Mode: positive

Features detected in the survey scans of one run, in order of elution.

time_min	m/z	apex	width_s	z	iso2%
14.58	161.983	6.1e0	6	-	-
14.59	256.270	3.8e1	5	-	-
14.59	539.188	2.6e1	7	-	-
14.59	658.501	1.0e1	3	-	-
14.60	715.215	6.3e0	3	-	-
14.60	538.527	1.1e1	2	-	-
14.60	590.562	8.9e0	6	-	-
14.60	579.555	6.1e0	3	-	-
14.60	112.116	4.1e0	7	-	-
14.62	165.991	1.7e1	7	-	-
14.62	101.008	6.1e0	6	-	-
14.63	564.545	1.7e1	3	-	-
14.63	602.562	8.1e0	3	-	-
14.64	142.998	1.7e1	4	-	-
14.64	101.510	1.2e1	13	-	-
14.64	562.530	9.1e0	7	-	-
14.65	145.960	2.9e1	5	-	-
14.65	102.089	6.1e0	3	-	-
14.65	186.984	3.0e1	7	-	-
14.65	607.603	1.1e1	3	-	-
14.66	496.490	1.4e1	3	-	-
14.66	113.966	1.3e1	16	-	-
14.66	596.623	8.8e0	7	-	-
14.66	391.277	5.1e0	5	-	-
14.66	583.588	4.1e0	4	-	-
14.68	624.639	1.2e1	5	-	-
14.68	593.587	9.1e0	8	-	-
14.68	506.253	9.1e0	4	-	-
14.68	188.980	8.6e0	4	-	-
14.68	493.469	6.1e0	5	-	-
14.69	101.071	2.6e1	7	-	-
14.69	110.020	1.4e1	9	-	-
14.69	102.132	1.2e1	3	-	-
14.69	100.963	1.0e1	6	-	-
14.69	660.645	9.1e0	5	-	-
14.70	594.600	1.8e1	6	-	-
14.70	520.499	1.5e1	6	-	-
14.70	101.012	1.1e1	8	-	-
14.70	927.234	1.0e1	3	-	-
14.70	388.140	8.1e0	4	-	-
14.70	579.575	8.1e0	5	-	-
14.70	178.992	6.1e0	5	-	-
14.70	659.638	5.1e0	3	-	-
14.70	539.199	2.7e1	5	-	-
14.70	223.991	2.6e1	9	-	-
14.71	145.962	2.7e1	4	-	-
14.71	648.632	1.2e1	3	-	-
14.71	543.211	6.1e0	3	-	-
14.71	467.457	6.1e0	4	-	-
14.71	465.436	5.1e0	7	-	-
14.72	448.260	2.6e1	5	-	-
14.72	508.494	1.8e1	4	-	-
14.72	548.517	1.3e1	5	-	-
14.72	650.650	1.2e1	7	-	-
14.72	620.599	1.1e1	7	-	-
14.72	533.480	5.1e0	7	-	-
14.72	428.437	4.1e0	4	-	-
14.73	270.104	1.9e1	6	-	-
14.73	290.610	9.1e0	5	-	-
14.73	100.958	7.8e0	5	-	-
14.74	574.526	1.5e1	4	-	-
14.74	576.532	1.4e1	6	-	-
14.74	492.445	1.4e1	3	-	-
14.74	641.127	1.0e1	5	-	-
14.75	245.888	3.1e1	3	-	-
14.75	592.575	1.7e1	7	-	-
14.75	568.577	1.4e1	6	-	-
14.76	241.890	2.0e1	3	-	-
14.76	144.987	1.8e1	9	-	-
14.76	538.527	1.2e1	4	-	-
14.76	496.494	1.8e1	3	-	-
14.76	590.557	1.7e1	5	-	-
14.76	141.960	1.5e1	4	-	-
14.76	535.513	9.7e0	5	-	-
14.77	508.481	1.4e1	4	-	-
14.78	579.568	1.0e1	3	-	-
14.78	570.489	9.1e0	7	-	-
14.78	556.467	7.1e0	6	-	-
14.79	541.560	9.1e0	3	-	-
14.79	502.438	9.1e0	9	-	-
14.80	102.132	1.3e1	4	-	-
14.80	114.015	1.2e1	5	-	-
14.80	928.270	5.1e0	5	-	-
14.81	505.252	2.7e1	4	-	-
14.81	448.253	1.6e1	3	-	-
14.81	632.614	1.5e1	5	-	-
14.81	110.021	1.2e1	4	-	-
14.81	125.976	8.1e0	7	-	-
14.81	302.907	6.1e0	5	-	-
14.81	541.203	2.4e1	4	-	-
14.81	114.020	1.6e1	6	-	-
14.81	639.144	9.1e0	4	-	-
14.83	283.287	2.7e1	6	-	-
14.83	622.625	1.8e1	9	-	-
14.83	507.259	1.8e1	7	-	-
14.83	165.994	1.6e1	12	-	-
14.83	558.512	1.1e1	8	-	-
14.83	103.961	5.1e0	10	-	-
14.84	313.279	3.6e1	7	-	-
14.84	641.666	5.1e0	3	-	-
14.84	272.892	4.1e0	5	-	-
14.85	539.194	2.3e1	13	-	-
14.85	286.906	1.9e1	7	-	-
14.85	520.483	1.9e1	4	-	-
14.85	480.450	1.8e1	6	-	-
14.85	456.454	7.1e0	4	-	-
14.85	486.490	6.1e0	4	-	-
14.86	496.492	2.4e1	13	-	-
14.86	548.509	2.4e1	6	-	-
14.86	648.641	1.4e1	7	-	-
14.86	523.524	9.1e0	3	-	-
14.86	485.273	8.1e0	5	-	-
14.86	188.982	7.0e0	4	-	-
14.86	485.497	4.1e0	6	-	-
14.87	186.986	3.9e1	12	-	-
14.87	620.610	1.9e1	6	-	-
14.87	313.906	1.9e1	6	-	-
14.87	282.910	7.1e0	5	-	-
14.87	402.832	6.1e0	4	-	-
14.87	564.545	2.0e1	6	-	-
14.87	614.567	1.5e1	5	-	-
14.87	650.665	1.3e1	3	-	-
14.88	588.550	1.3e1	4	-	-
14.88	659.637	7.1e0	5	-	-
14.89	541.205	2.2e1	5	-	-
14.89	636.641	1.6e1	9	-	-
14.89	560.530	1.1e1	8	-	-
14.89	702.678	8.1e0	7	-	-
14.89	154.970	7.1e0	3	-	-
14.90	634.613	2.1e1	8	-	-
14.90	644.596	1.2e1	4	-	-
14.90	649.621	8.1e0	4	-	-
14.90	641.171	7.1e0	6	-	-
14.90	464.421	6.2e0	5	-	-
14.91	145.960	3.1e1	4	-	-
14.92	622.634	2.3e1	7	-	-
14.92	606.609	2.2e1	6	-	-
14.92	534.514	1.6e1	7	-	-
14.92	596.618	1.6e1	3	-	-
14.93	480.461	2.4e1	5	-	-
14.93	468.458	2.1e1	5	-	-
14.93	532.492	1.7e1	4	-	-
14.93	574.535	1.6e1	9	-	-
14.93	602.572	1.3e1	4	-	-
14.93	527.558	7.9e0	3	-	-
14.93	302.902	6.1e0	6	-	-
14.94	662.650	1.6e1	6	-	-
14.94	537.529	1.5e1	4	-	-
14.94	102.128	1.5e1	6	-	-
14.94	614.532	1.0e1	4	-	-
14.95	245.883	4.1e1	4	-	-
14.95	494.475	2.0e1	4	-	-
14.95	103.958	1.7e1	3	-	-
14.96	508.484	2.5e1	4	-	-
14.96	114.016	2.1e1	7	-	-
14.96	483.472	1.5e1	5	-	-
14.96	440.423	6.1e0	3	-	-
14.97	564.555	1.9e1	5	-	-
14.97	313.911	1.6e1	8	-	-
14.97	660.641	1.6e1	7	-	-
14.97	549.489	8.1e0	5	-	-
14.98	223.995	3.7e1	12	-	-
14.98	453.786	1.9e1	6	-	-
14.98	492.467	1.1e1	5	-	-
14.98	102.095	9.0e0	4	-	-
14.98	146.979	1.8e1	4	-	-
14.99	524.512	2.6e1	5	-	-
14.99	532.480	2.4e1	5	-	-
14.99	546.504	2.3e1	10	-	-
14.99	566.559	2.3e1	4	-	-
14.99	650.663	1.3e1	4	-	-
14.99	247.884	1.2e1	8	-	-
15.00	592.592	2.6e1	5	-	-
15.00	560.529	1.9e1	3	-	-
15.00	685.653	1.1e1	5	-	-
15.01	447.260	3.0e1	4	-	-
15.01	594.598	2.6e1	14	-	-
15.01	113.968	1.6e1	9	-	-
15.01	246.891	1.2e1	5	-	-
15.01	480.454	1.1e1	4	-	-
15.01	101.964	1.0e1	5	-	-
15.02	522.496	2.5e1	4	-	-
15.02	512.515	1.6e1	4	-	-
15.02	637.312	1.5e1	7	-	-
15.03	552.561	2.5e1	7	-	-
15.03	676.652	1.6e1	3	-	-
15.03	623.642	1.3e1	4	-	-
15.03	124.970	1.1e1	16	-	-
15.03	528.472	7.4e0	4	-	-
15.03	110.021	2.9e1	18	-	-
15.03	632.605	1.8e1	5	-	-
15.03	167.991	1.4e1	8	-	-
15.03	661.613	1.0e1	3	-	-
15.03	149.027	9.1e0	5	-	-
15.04	142.995	3.5e1	3	-	-
15.04	536.526	3.0e1	10	-	-
15.04	103.960	1.8e1	4	-	-
15.04	640.577	1.4e1	4	-	-
15.04	102.510	1.3e1	6	-	-
15.04	558.513	1.2e1	5	-	-
15.04	311.272	9.1e0	7	-	-
15.04	125.978	7.9e0	4	-	-
15.04	513.509	5.1e0	3	-	-
15.05	186.988	3.7e1	3	-	-
15.05	604.581	2.3e1	6	-	-
15.05	638.643	2.1e1	4	-	-
15.05	610.626	1.7e1	4	-	-
15.05	449.275	8.1e0	3	-	-
15.06	102.130	1.7e1	9	-	-
15.06	928.252	1.2e1	6	-	-
15.06	516.456	1.1e1	7	-	-
15.07	548.518	2.9e1	11	-	-
15.07	508.484	2.5e1	5	-	-
15.07	578.564	2.0e1	10	-	-
15.07	574.523	1.9e1	6	-	-
15.07	156.996	1.6e1	17	-	-
15.08	542.542	1.2e1	4	-	-
15.09	498.499	1.8e1	6	-	-
15.09	128.955	5.1e0	5	-	-
15.09	622.631	2.9e1	4	-	-
15.09	507.269	2.7e1	3	-	-
15.09	560.523	2.6e1	5	-	-
15.09	494.464	2.0e1	6	-	-
15.09	559.507	1.3e1	6	-	-
15.09	500.509	9.1e0	5	-	-
15.10	546.500	2.1e1	7	-	-
15.10	100.957	1.6e1	9	-	-
15.10	639.160	1.1e1	5	-	-
15.11	582.575	2.3e1	6	-	-
15.11	532.488	2.1e1	4	-	-
15.11	504.459	1.4e1	6	-	-
15.11	285.924	1.3e1	3	-	-
15.11	589.550	1.1e1	5	-	-
15.11	567.581	9.1e0	4	-	-
15.11	112.110	6.5e0	5	-	-
15.12	101.510	3.8e1	20	-	-
15.12	476.430	6.1e0	5	-	-
15.13	313.278	3.3e1	7	-	-
15.13	590.569	2.0e1	9	-	-
15.14	638.649	1.5e1	5	-	-
15.14	666.680	1.5e1	2	-	-
15.14	302.900	1.3e1	12	-	-
15.14	314.270	9.1e0	4	-	-
15.14	485.297	8.1e0	4	-	-
15.14	274.910	1.1e1	4	-	-
15.15	138.983	2.9e1	14	-	-
15.15	568.599	2.6e1	2	-	-
15.15	554.569	2.3e1	8	-	-
15.15	595.603	1.7e1	4	-	-
15.15	626.569	1.1e1	4	-	-
15.15	114.519	9.1e0	5	-	-
15.15	112.964	9.1e0	9	-	-
15.16	496.493	3.7e1	8	-	-
15.16	600.548	1.7e1	4	-	-
15.16	188.985	1.1e1	8	-	-
15.16	339.352	1.0e1	7	-	-
15.17	101.013	3.4e1	26	-	-
15.17	606.600	2.8e1	8	-	-
15.17	494.472	2.7e1	4	-	-
15.17	537.522	1.8e1	7	-	-
15.17	575.541	1.7e1	3	-	-
15.17	105.956	8.1e0	7	-	-
15.18	582.598	3.1e1	2	-	-
15.18	137.968	1.8e1	8	-	-
15.18	635.636	1.7e1	8	-	-
15.19	453.786	2.5e1	6	-	-
15.19	526.525	2.4e1	4	-	-
15.19	927.221	1.5e1	4	-	-
15.19	111.285	6.1e0	4	-	-
15.19	758.684	5.1e0	3	-	-
15.19	403.848	4.1e0	4	-	-
15.20	507.268	2.4e1	3	-	-
15.20	498.508	1.8e1	4	-	-
15.20	597.635	1.3e1	4	-	-
15.20	570.469	1.1e1	4	-	-
15.20	555.559	1.1e1	4	-	-
15.20	141.960	3.4e1	4	-	-
15.20	534.497	2.9e1	7	-	-
15.20	540.554	2.7e1	3	-	-
15.20	563.535	1.8e1	4	-	-
15.21	494.815	1.6e1	10	-	-
15.21	633.615	1.5e1	7	-	-
15.21	569.587	1.3e1	10	-	-
15.21	586.533	1.3e1	3	-	-
15.21	497.480	1.0e1	4	-	-
15.22	508.486	3.7e1	2	-	-
15.22	602.561	1.6e1	5	-	-
15.22	513.527	1.4e1	7	-	-
15.22	170.099	7.6e0	4	-	-
15.23	636.661	2.4e1	5	-	-
15.23	624.642	2.3e1	9	-	-
15.23	113.520	1.4e1	4	-	-
15.23	693.688	1.4e1	5	-	-
15.23	684.641	1.2e1	3	-	-
15.23	928.212	1.0e1	4	-	-
15.24	114.018	2.6e1	22	-	-
15.25	620.618	3.3e1	12	-	-
15.25	685.635	5.2e0	5	-	-
15.25	165.995	4.1e1	21	-	-
15.25	578.569	3.0e1	9	-	-
15.25	596.618	3.0e1	3	-	-
15.25	241.892	1.8e1	6	-	-
15.25	523.513	1.8e1	5	-	-
15.25	273.178	1.1e1	6	-	-
15.25	178.995	1.0e1	4	-	-
15.26	510.503	3.4e1	8	-	-
15.26	618.600	2.5e1	8	-	-
15.26	100.962	1.6e1	5	-	-
15.26	440.429	1.0e1	4	-	-
15.27	536.518	4.2e1	10	-	-
15.27	632.605	2.5e1	9	-	-
15.27	512.524	2.1e1	6	-	-
15.27	608.598	2.1e1	4	-	-
15.27	630.599	2.1e1	5	-	-
15.27	509.479	1.9e1	3	-	-
15.27	511.492	1.7e1	5	-	-
15.27	101.966	1.3e1	5	-	-
15.27	112.970	1.2e1	6	-	-
15.27	102.508	1.2e1	3	-	-
15.27	126.967	6.1e0	4	-	-
15.28	562.536	3.1e1	4	-	-
15.28	546.485	2.6e1	8	-	-
15.28	565.560	2.0e1	3	-	-
15.28	492.453	1.8e1	4	-	-
15.28	532.501	1.6e1	3	-	-
15.28	659.620	1.4e1	3	-	-
15.29	634.631	3.5e1	11	-	-
15.29	498.514	2.2e1	4	-	-
15.29	156.996	1.8e1	4	-	-
15.29	549.522	1.5e1	5	-	-
15.30	508.500	3.6e1	5	-	-
15.30	604.574	3.1e1	7	-	-
15.30	588.549	2.3e1	13	-	-
15.30	586.521	1.5e1	6	-	-
15.30	247.879	1.4e1	4	-	-
15.31	138.982	3.4e1	5	-	-
15.31	507.480	1.2e1	4	-	-
15.31	583.595	9.1e0	5	-	-
15.31	713.673	6.1e0	4	-	-
15.31	126.967	6.1e0	4	-	-
15.31	522.507	4.3e1	7	-	-
15.31	594.601	4.2e1	9	-	-
15.31	574.538	2.9e1	7	-	-
15.31	523.495	2.1e1	3	-	-
15.31	584.602	2.0e1	6	-	-
15.31	680.713	1.0e1	3	-	-
15.31	599.523	8.3e0	3	-	-
15.32	646.621	3.1e1	4	-	-
15.32	520.492	2.6e1	6	-	-
15.33	594.589	2.8e1	10	-	-
15.33	494.476	2.4e1	10	-	-
15.33	715.190	2.2e1	11	-	-
15.33	547.497	1.6e1	5	-	-
15.33	215.896	1.3e1	2	-	-
15.33	631.607	1.3e1	5	-	-
15.34	564.553	4.1e1	14	-	-
15.34	622.628	3.3e1	11	-	-
15.34	577.549	2.1e1	6	-	-
15.34	530.469	1.7e1	3	-	-
15.34	615.546	1.3e1	7	-	-
15.34	657.605	8.1e0	8	-	-
15.35	579.566	2.0e1	3	-	-
15.35	637.629	1.7e1	4	-	-
15.35	182.196	1.5e1	6	-	-
15.35	663.662	1.4e1	4	-	-
15.35	555.563	1.1e1	5	-	-
15.35	102.100	7.8e0	4	-	-
15.35	464.423	7.2e0	5	-	-
15.36	562.545	4.4e1	5	-	-
15.36	658.629	2.0e1	4	-	-
15.36	618.591	2.9e1	9	-	-
15.36	642.591	2.0e1	5	-	-
15.36	603.579	1.4e1	4	-	-
15.37	145.956	3.0e1	7	-	-
15.37	436.388	1.0e1	4	-	-
15.37	112.113	9.0e0	6	-	-
15.38	590.561	3.1e1	15	-	-
15.38	556.571	2.0e1	6	-	-
15.38	541.541	1.8e1	5	-	-
15.39	554.567	3.5e1	3	-	-
15.39	566.575	3.5e1	8	-	-
15.39	338.345	3.4e1	10	-	-
15.39	540.549	3.2e1	6	-	-
15.39	575.553	1.9e1	3	-	-
15.39	167.988	1.2e1	7	-	-
15.39	102.095	8.8e0	5	-	-
15.40	568.573	2.6e1	3	-	-
15.40	539.534	2.2e1	4	-	-
15.40	672.635	2.0e1	9	-	-
15.40	102.132	1.8e1	11	-	-
15.40	659.615	1.0e1	5	-	-
15.41	622.621	3.6e1	7	-	-
15.41	609.603	2.6e1	4	-	-
15.41	645.618	2.1e1	4	-	-
15.41	581.576	1.9e1	6	-	-
15.41	313.905	1.4e1	8	-	-
15.41	651.682	1.1e1	5	-	-
15.41	451.797	1.0e1	6	-	-
15.41	729.688	7.5e0	7	-	-
15.42	578.566	4.0e1	3	-	-
